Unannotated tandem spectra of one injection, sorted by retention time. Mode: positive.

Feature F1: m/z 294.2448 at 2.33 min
67.054 15
70.065 45
72.043 4
72.080 17
73.083 5
79.055 6
81.069 12
84.080 10
93.070 4
95.011 4
96.078 5
97.082 5
100.075 100
101.078 6
107.086 6
109.101 14
110.098 16
119.064 4
121.074 4
136.112 6
155.118 17
169.136 5
171.147 18
178.158 96
179.160 22
180.174 6
206.154 30
277.224 7

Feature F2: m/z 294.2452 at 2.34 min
67.053 27
70.064 41
71.068 5
72.080 14
79.055 4
79.076 4
81.069 6
84.080 10
96.084 4
98.095 4
100.076 100
101.076 4
109.100 15
110.098 15
112.110 8
120.081 3
121.098 6
136.113 6
155.119 16
156.120 4
169.133 4
171.147 16
178.157 90
179.162 13
180.171 4
206.152 15
207.155 4
276.281 4

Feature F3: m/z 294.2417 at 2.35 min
67.055 11
70.065 35
72.081 17
79.052 5
80.055 7
81.071 11
100.075 87
101.078 8
109.103 26
110.096 24
115.117 4
120.081 4
124.110 4
136.115 4
137.086 4
149.092 4
155.121 22
156.123 5
171.151 11
178.158 100
179.163 11
206.153 19
277.229 4

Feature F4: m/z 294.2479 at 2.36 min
67.055 13
70.066 28
70.098 4
72.045 4
72.079 12
79.053 4
81.071 8
84.079 4
96.112 4
98.089 4
100.076 100
101.079 9
107.087 5
108.080 4
109.103 8
110.095 23
112.112 5
113.070 5
122.101 4
136.111 8
155.115 19
169.129 6
171.149 23
172.147 4
178.159 98
179.164 16
180.181 5
206.154 11

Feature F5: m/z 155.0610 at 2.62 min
65.038 25
67.054 100
79.053 5
95.048 29
113.061 9

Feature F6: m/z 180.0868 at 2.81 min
77.038 24
91.055 22
93.070 22
94.070 3
103.054 31
103.108 2
104.054 4
121.065 100
122.068 4
138.097 2

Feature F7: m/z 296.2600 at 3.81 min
69.031 6
69.071 6
72.079 9
83.053 5
84.086 9
85.023 6
97.032 6
97.075 4
100.077 19
101.077 6
110.098 5
112.112 6
121.066 15
123.060 5
123.085 7
143.078 6
149.061 6
155.116 21
156.124 4
167.099 7
171.150 15
180.133 5
180.174 100
181.180 21
182.190 7
197.096 4
208.171 7
296.262 9

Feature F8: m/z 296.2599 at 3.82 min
69.071 4
70.065 4
71.071 3
72.045 3
72.078 7
83.044 3
91.053 3
97.025 7
100.074 39
105.071 4
106.076 3
110.097 13
112.118 3
121.063 7
136.126 3
146.072 3
155.117 12
161.096 3
171.148 12
172.152 3
179.130 3
180.174 100
181.181 14
208.165 12
211.189 3
215.099 3
278.273 3

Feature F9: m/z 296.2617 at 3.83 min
67.055 5
69.071 3
70.064 4
72.083 7
93.072 3
94.087 3
95.056 3
97.028 6
100.077 42
105.085 3
108.085 3
109.061 4
110.100 9
112.112 4
117.101 3
121.076 7
151.134 3
155.117 17
167.113 4
169.133 6
171.149 13
172.106 3
180.175 100
181.175 20
208.169 18
225.203 3
233.180 4
279.246 5

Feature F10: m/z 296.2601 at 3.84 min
70.065 5
71.064 2
72.042 3
72.080 9
97.028 5
100.075 45
101.075 3
109.104 2
110.096 11
111.042 2
117.073 3
121.061 3
123.102 3
133.066 2
151.110 2
155.116 13
171.147 13
180.174 100
181.174 13
182.193 2
185.089 2
185.210 3
208.166 17
209.184 2
215.102 2

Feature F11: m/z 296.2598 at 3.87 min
69.070 3
70.067 3
72.079 10
95.082 2
97.028 3
100.076 42
110.098 11
111.099 3
112.113 2
113.068 3
121.062 3
123.106 3
151.113 4
155.118 11
169.134 3
171.153 7
172.146 2
180.174 100
181.178 15
182.187 2
208.173 9

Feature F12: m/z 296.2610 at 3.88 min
69.071 3
70.065 6
72.082 9
93.070 2
100.075 48
101.078 3
110.096 11
112.110 5
121.063 4
131.084 2
155.117 13
169.136 2
171.150 14
180.173 100
181.177 9
182.186 3
208.168 10
279.241 3

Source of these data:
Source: Eremophila rostrata
Instrument: micrOTOF-Q II
Sample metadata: phylogenetic clade: ag; material: leaf extract; setting: eremean
Dataset: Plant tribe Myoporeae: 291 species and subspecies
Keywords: Eremophila, Scrophulariaceae, Myoporeae, diterpenoid, serrulatane, viscidane
Accession: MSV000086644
